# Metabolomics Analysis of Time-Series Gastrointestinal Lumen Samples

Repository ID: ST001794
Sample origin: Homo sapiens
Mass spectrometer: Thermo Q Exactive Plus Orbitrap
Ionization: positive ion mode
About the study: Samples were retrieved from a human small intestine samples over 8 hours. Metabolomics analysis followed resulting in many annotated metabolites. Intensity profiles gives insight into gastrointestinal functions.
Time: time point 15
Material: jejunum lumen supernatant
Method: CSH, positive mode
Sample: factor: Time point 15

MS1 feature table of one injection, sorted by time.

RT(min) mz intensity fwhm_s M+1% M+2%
7.41 820.6667 1.7e5 3 - -
7.41 196.1599 1.6e5 17 - -
7.43 214.1489 7.8e5 12 - -
7.43 237.0770 1.4e5 4 - -
7.43 346.8824 1.2e5 22 - -
7.43 830.7113 1.5e5 4 - -
7.43 158.0353 1.4e5 55 - -
7.44 130.1617 1.6e5 3 - -
7.44 215.1058 1.2e5 8 - -
7.45 196.1809 1.7e5 9 - -
7.46 893.5588 3.5e5 5 60 12
7.47 852.6917 2.6e5 4 69 -
7.47 630.5825 2.2e5 2 47 -
7.47 556.8627 1.5e5 3 - -
7.47 804.5479 1.3e5 4 - -
7.48 838.6777 1.5e5 4 - -
7.48 422.8838 1.3e5 6 - -
7.49 214.1167 1.5e5 6 - -
7.49 252.0468 1.5e5 13 - -
7.49 196.1618 1.2e5 4 - -
7.49 213.2284 1.8e5 4 - -
7.50 142.0044 3.9e5 8 - -
7.50 214.9577 1.7e5 5 - -
7.52 214.0342 7.2e5 3 - -
7.52 534.8748 2.1e5 16 - -
7.52 198.1957 1.5e5 2 - -
7.53 805.6355 4.8e5 5 48 -
7.54 353.2700 3.9e5 6 25 -
7.54 556.8627 1.3e5 4 - -
7.55 810.6822 5.3e5 6 57 -
7.56 214.1483 7.3e5 3 13 -
7.56 748.6137 2.6e5 5 - -
7.56 214.1130 1.9e5 10 - -
7.56 918.6656 1.2e5 5 71 -
7.57 680.5848 2.7e5 6 47 -
7.57 228.2334 1.2e5 5 - -
7.58 685.5402 2.5e5 6 - -
7.59 708.6162 1.8e5 5 - -
7.59 812.6884 1.3e5 5 - -
7.60 859.2551 1.3e5 4 41 70
7.61 135.1021 6.4e5 37 - -
7.62 142.0043 3.7e5 5 - -
7.62 783.6509 1.9e5 7 52 -
7.62 359.3283 1.3e5 9 - -
7.62 790.6196 1.3e5 4 - -
7.63 214.1451 6.6e5 5 - -
7.63 214.0308 6.3e5 7 15 -
7.63 214.1096 3.0e5 17 - -
7.64 579.5370 1.5e5 3 - -
7.64 1009.8080 1.3e5 3 89 -
7.64 642.6058 1.2e5 5 - -
7.65 871.5770 6.6e5 5 54 18
7.65 782.6479 3.7e5 6 - -
7.65 635.5038 3.1e5 5 36 -
7.65 614.5748 2.5e5 5 42 -
7.65 893.5582 1.8e5 3 61 -
7.65 214.1479 7.0e5 9 12 -
7.68 198.1967 1.4e5 7 - -
7.68 214.0364 5.1e5 13 - -
7.68 398.8992 1.3e5 7 - -
7.70 139.1235 7.5e5 25 - -
7.70 640.5903 2.9e5 5 38 -
7.70 661.5198 1.9e5 6 29 -
7.70 210.0592 1.7e5 6 - -
7.72 196.1621 1.4e5 17 - -
7.72 214.0680 1.9e5 16 - -
7.73 671.5618 2.1e5 5 - -
7.73 214.0646 1.5e5 14 - -
7.73 214.1187 1.2e5 6 - -
7.74 214.1512 3.9e5 4 - -
7.74 196.1599 1.7e5 16 - -
7.75 589.5189 1.3e5 2 - -
7.75 670.6139 6.0e5 4 43 -
7.75 288.9232 5.2e5 229 - -
7.75 648.6322 3.2e5 4 40 -
7.75 834.6827 3.1e5 4 46 -
7.75 750.5579 1.5e5 5 61 -
7.75 180.1027 1.3e5 6 - -
7.75 654.6420 1.2e5 2 - -
7.75 955.7607 1.2e5 6 - -
7.76 196.1806 1.6e5 7 - -
7.76 749.5503 1.2e5 4 - -
7.77 214.1062 4.7e5 56 - -
7.78 622.6161 5.4e5 5 50 -
7.79 785.5877 3.5e5 6 60 -
7.79 852.6928 2.7e5 4 57 -
7.79 604.6056 2.3e5 2 - -
7.79 780.6314 1.9e5 6 64 -
7.79 706.6347 1.6e5 2 - -
7.79 674.6084 1.4e5 5 - -
7.79 414.8699 1.2e5 9 - -
7.80 214.0337 7.4e5 12 12 -
7.81 209.2021 1.3e5 7 - -
7.83 214.1450 5.9e5 8 - -
7.83 643.5881 2.5e5 5 - -
7.83 635.4824 2.0e5 5 54 -
7.83 294.2440 1.7e5 7 - -
7.84 369.3530 7.0e5 5 38 -
7.84 684.6306 1.6e5 4 67 -
7.85 614.5532 3.8e5 5 36 -
